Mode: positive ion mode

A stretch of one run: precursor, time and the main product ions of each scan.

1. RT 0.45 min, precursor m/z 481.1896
strong (>30%): 481.190
medium (5-30%): 84.081 160.076 421.169
weak (<5%): 50.062 70.065 72.081 95.905 98.871 283.114 283.253 385.748 437.277

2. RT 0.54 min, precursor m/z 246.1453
strong (>30%): 70.065 72.081 86.097 87.055 104.053 116.071 124.087 141.103 166.086 168.102 181.097 187.108 200.129 212.092 218.081 229.118 230.048 246.149

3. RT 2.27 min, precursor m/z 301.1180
strong (>30%): 86.097 283.107 301.117
medium (5-30%): 72.081 81.070 87.100 89.060 123.117 143.118 157.134 168.048 185.129 200.071 217.097 241.097 243.207 259.108 285.123

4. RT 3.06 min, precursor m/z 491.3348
strong (>30%): 491.334
medium (5-30%): 55.055 83.086 84.081 86.097 91.888 111.149 113.060 126.092 180.102 236.962 249.223 309.087 317.356 320.161 342.915
weak (<5%): 227.002 481.082

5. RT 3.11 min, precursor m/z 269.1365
strong (>30%): 269.137
medium (5-30%): 70.066 81.070 91.054 91.888 95.086 107.085 110.060 121.065 121.101 123.081 125.060 145.101 151.937 205.123 233.118 251.127 252.160

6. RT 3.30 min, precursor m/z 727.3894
strong (>30%): 204.063 375.189
medium (5-30%): 376.192

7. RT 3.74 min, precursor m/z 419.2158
strong (>30%): 206.043 419.215
medium (5-30%): 178.084 207.046 235.082 248.090

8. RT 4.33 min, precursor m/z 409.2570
strong (>30%): 409.256
medium (5-30%): 90.977
weak (<5%): 59.887 89.013 91.890 105.050 116.839 116.892 125.861 125.956 156.839 171.024 224.773 268.264 299.147 344.996 376.920 380.129

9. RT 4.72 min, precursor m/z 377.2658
strong (>30%): 377.266
medium (5-30%): 67.055 86.097 91.054 91.888 93.070 95.086 97.065 99.044 106.951 109.101 111.081 123.844 135.069 135.117 173.118 314.960 334.238

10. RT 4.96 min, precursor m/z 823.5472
strong (>30%): 431.256
medium (5-30%): 91.889 119.086 432.259 449.257

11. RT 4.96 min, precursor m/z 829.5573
strong (>30%): 437.264
medium (5-30%): 357.279 415.282 437.194 438.198 438.267
weak (<5%): 383.331 438.358

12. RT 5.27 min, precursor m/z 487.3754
strong (>30%): 487.376
medium (5-30%): 81.070 91.889 122.939 139.123 169.005 226.952 249.760 299.259 426.174

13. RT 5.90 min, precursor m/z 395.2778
strong (>30%): 395.277
medium (5-30%): 69.070 71.086 81.034 81.070 83.086 89.060 95.086 99.081 105.070 109.101 115.112 121.101 123.081 145.102 317.248 335.167 337.182

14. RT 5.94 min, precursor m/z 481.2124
strong (>30%): 165.091 345.238
medium (5-30%): 166.094 346.241
weak (<5%): 89.060

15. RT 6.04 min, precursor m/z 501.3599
strong (>30%): 501.355
weak (<5%): 69.070 80.948 90.976 95.086 118.040 191.095 194.064 208.882 233.912 303.903

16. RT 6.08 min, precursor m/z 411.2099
strong (>30%): 343.222 345.238
medium (5-30%): 344.225

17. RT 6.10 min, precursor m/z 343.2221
strong (>30%): 343.222
weak (<5%): 69.070 80.948 81.070 83.086 86.097 87.044 89.060 90.977 95.086 97.101 107.086 121.102 123.042 133.086 151.141 265.960 326.306

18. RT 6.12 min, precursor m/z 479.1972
strong (>30%): 165.091 343.222
medium (5-30%): 81.070 205.122 344.225 345.238
weak (<5%): 95.086 166.095

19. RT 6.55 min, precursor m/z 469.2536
strong (>30%): 401.266
medium (5-30%): 89.060 91.890 125.021 402.270
weak (<5%): 90.977 133.087 283.175 401.292

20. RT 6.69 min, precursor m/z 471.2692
strong (>30%): 90.977 403.282
medium (5-30%): 325.212 404.286 405.299

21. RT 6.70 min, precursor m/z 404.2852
strong (>30%): 404.286
medium (5-30%): 91.887 91.890 95.086 97.065 103.077 115.076 125.021 127.112 158.855 236.189 345.051 362.284 364.319
weak (<5%): 129.164 329.094 341.091 345.732

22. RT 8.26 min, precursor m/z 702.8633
strong (>30%): 90.977 158.964 226.952
medium (5-30%): 362.926

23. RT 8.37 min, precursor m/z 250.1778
strong (>30%): 250.178
medium (5-30%): 59.050 68.073 80.948 87.023 90.977 113.906 114.148 133.970 169.173 195.925 201.001 204.930 226.922 227.944
